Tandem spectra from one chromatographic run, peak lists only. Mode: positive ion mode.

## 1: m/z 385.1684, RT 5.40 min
strong (>30%): 385.169
weak (<5%): 98.943 383.271 109.024 123.043 382.401 137.059 165.062 84.038 123.004 181.058 383.397 155.035 97.022 135.042 174.962 225.049 228.965 133.949 147.047 239.120 237.088

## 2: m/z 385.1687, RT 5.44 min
strong (>30%): 385.168
medium (5-30%): 98.943
weak (<5%): 123.045 124.049 139.043 383.275 382.398 121.061 255.102 137.022 383.398 100.034 91.010 169.052

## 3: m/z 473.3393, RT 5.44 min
strong (>30%): 473.339 307.094 363.160 251.027
medium (5-30%): 308.099 364.163
weak (<5%): 252.032 471.326 225.089 174.986 385.168 124.048

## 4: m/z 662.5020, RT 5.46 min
strong (>30%): 136.027
medium (5-30%): 662.501 495.261 137.030 551.326

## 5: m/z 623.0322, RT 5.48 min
strong (>30%): 623.031 540.003 477.983
medium (5-30%): 558.013 393.960 475.988 455.981 413.967 541.005 415.964 331.941 457.978 351.946
weak (<5%): 287.928 289.927 559.016 620.312 411.974 274.915 353.942

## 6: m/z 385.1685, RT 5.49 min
strong (>30%): 385.168 382.395 383.399
medium (5-30%): 214.193 200.211
weak (<5%): 139.040 228.969 137.059 256.241 142.900

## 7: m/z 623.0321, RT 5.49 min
strong (>30%): 623.032 540.003
medium (5-30%): 477.984 558.014 475.986 393.959 455.981 413.970 415.965 331.940 541.007 351.948
weak (<5%): 289.930 559.018 478.981 457.974 125.955

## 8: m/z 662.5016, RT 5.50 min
strong (>30%): 136.027 495.260
medium (5-30%): 551.327 496.268 607.389 662.501 439.194 552.330 137.028 608.397
weak (<5%): 383.129

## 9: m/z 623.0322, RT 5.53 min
strong (>30%): 540.002 623.032 477.985
medium (5-30%): 558.015 393.961 475.987 455.980 415.965 413.969 331.940 541.005 351.946 289.928 457.978
weak (<5%): 353.945 291.920 395.956 559.017

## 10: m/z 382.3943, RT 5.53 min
strong (>30%): 382.395 142.904
medium (5-30%): 214.192 186.155 200.211
weak (<5%): 123.043 144.902 195.073 215.199 228.249 139.078 125.022 155.074 237.087 303.211 160.921 111.043 223.073 107.044 187.170 169.046

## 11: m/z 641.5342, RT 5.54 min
strong (>30%): 641.533
medium (5-30%): 561.394 562.401 639.372
weak (<5%): 385.171 563.403 383.169 166.066 181.053 123.001 325.151 137.023 124.050 80.005 109.060

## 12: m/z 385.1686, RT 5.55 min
strong (>30%): 385.168 383.173 142.905
medium (5-30%): 382.394
weak (<5%): 383.397 255.099 123.043 144.903 98.943

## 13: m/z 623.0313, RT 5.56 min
strong (>30%): 623.032 540.002
medium (5-30%): 477.983 558.014 455.981 393.960 475.987 413.967 415.966 541.005 331.940
weak (<5%): 351.950 289.925 353.944 559.017 457.976 395.957

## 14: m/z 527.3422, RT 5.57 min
strong (>30%): 527.341
medium (5-30%): 456.253
weak (<5%): 124.050 415.211 525.283 177.097 525.440 457.260 455.242 139.076 525.507 264.249 123.045 416.215 166.067 385.167 282.269 381.172 119.045 137.060 193.058 270.225

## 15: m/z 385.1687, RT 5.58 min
strong (>30%): 385.169 383.174 142.905
medium (5-30%): 160.918
weak (<5%): 255.103 183.033 123.004 98.943 303.210 165.062 109.024 151.078 144.899 97.025 195.106

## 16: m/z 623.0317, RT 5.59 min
strong (>30%): 623.032 540.003 477.983 558.013
medium (5-30%): 475.987 393.959 455.980 415.964 541.008 413.966 331.939 351.947 457.980 289.927 373.952
weak (<5%): 287.932 269.919 478.985 353.942

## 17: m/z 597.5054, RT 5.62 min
strong (>30%): 597.505
medium (5-30%): 124.050
weak (<5%): 595.352 122.058 517.371 125.051 193.094 429.316 295.139 95.044 123.005 123.062 323.133 237.083 221.094 385.167 462.402 595.513

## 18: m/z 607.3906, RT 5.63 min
strong (>30%): 495.260 439.195 496.266 551.325
medium (5-30%): 383.135 327.063 440.193 552.332 605.417 607.394 132.103 384.134 385.167 207.075 605.325 237.088 122.059 211.069 165.093 295.136 605.470 581.935

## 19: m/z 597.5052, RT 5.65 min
strong (>30%): 597.505
medium (5-30%): 124.050 122.059 595.344
weak (<5%): 125.051 517.370 123.005 385.172

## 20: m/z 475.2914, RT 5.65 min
strong (>30%): 307.094 251.027 363.161
medium (5-30%): 364.164 308.097 252.029 473.342

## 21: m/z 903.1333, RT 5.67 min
strong (>30%): 903.133
medium (5-30%): 621.422 679.460 737.505 738.503 117.052 447.289 563.371 795.543 389.242 505.338
weak (<5%): 115.038 622.431 175.106 854.596 853.576 561.361 255.137 186.095 427.221 206.118 901.631

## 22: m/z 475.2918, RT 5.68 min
strong (>30%): 251.027 307.094 363.161
medium (5-30%): 308.096 364.164 252.029

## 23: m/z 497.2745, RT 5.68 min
strong (>30%): 497.275 441.209
medium (5-30%): 442.217 495.432
weak (<5%): 495.237 385.146 123.005 237.088 195.071 109.063 177.057 239.067 123.042 366.163 193.056 209.053 295.138 137.022 443.214 223.072 268.210 267.095

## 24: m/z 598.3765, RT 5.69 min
strong (>30%): 124.050
medium (5-30%): 122.059 125.052 363.162
weak (<5%): 595.357

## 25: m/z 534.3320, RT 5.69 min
strong (>30%): 363.160 307.094
medium (5-30%): 251.027 364.165 419.226 497.275 308.097 420.230
weak (<5%): 475.288

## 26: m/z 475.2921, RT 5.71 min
strong (>30%): 251.026 307.094 363.161
medium (5-30%): 308.098 252.030 364.165 473.337

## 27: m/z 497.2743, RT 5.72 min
strong (>30%): 497.275 441.208
medium (5-30%): 495.241 179.076 495.441 235.110 251.109 237.090 209.055 195.074
weak (<5%): 165.023 193.055 442.222 181.058 123.005 221.089 223.068 296.244 197.051 295.097 309.108 173.101

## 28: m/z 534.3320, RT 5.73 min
strong (>30%): 363.160 307.093 251.027
medium (5-30%): 419.226 364.163 308.100 497.276 252.029 475.287
weak (<5%): 282.259

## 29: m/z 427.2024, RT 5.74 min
strong (>30%): 427.201
medium (5-30%): 142.904 347.240
weak (<5%): 385.167 160.920 425.207 144.903 237.091 386.173

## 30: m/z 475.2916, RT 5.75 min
strong (>30%): 251.026 307.094 363.159
medium (5-30%): 308.098 252.032 364.162
weak (<5%): 365.170

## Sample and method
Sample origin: Pseudo-nitzschia multistriata
Mass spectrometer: impact HD
Study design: and exo-metabolomes of different Pseudo-nitzschia multistriata diatom strains were profiled by LC-MS/MS. Cell pellets (endometabolome) and culture medium extracts (exometabolome) from many strains were analysed, together with medium blanks and QC runs.
This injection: extract: methanol; C18 solid phase extraction; material: culture supernatant (exometabolome)
Data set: Pseudo-nitzschia multistriata
Keywords: Pseudo-nitzschia, Natural Products, Endometabolome, Exometabolome
Repository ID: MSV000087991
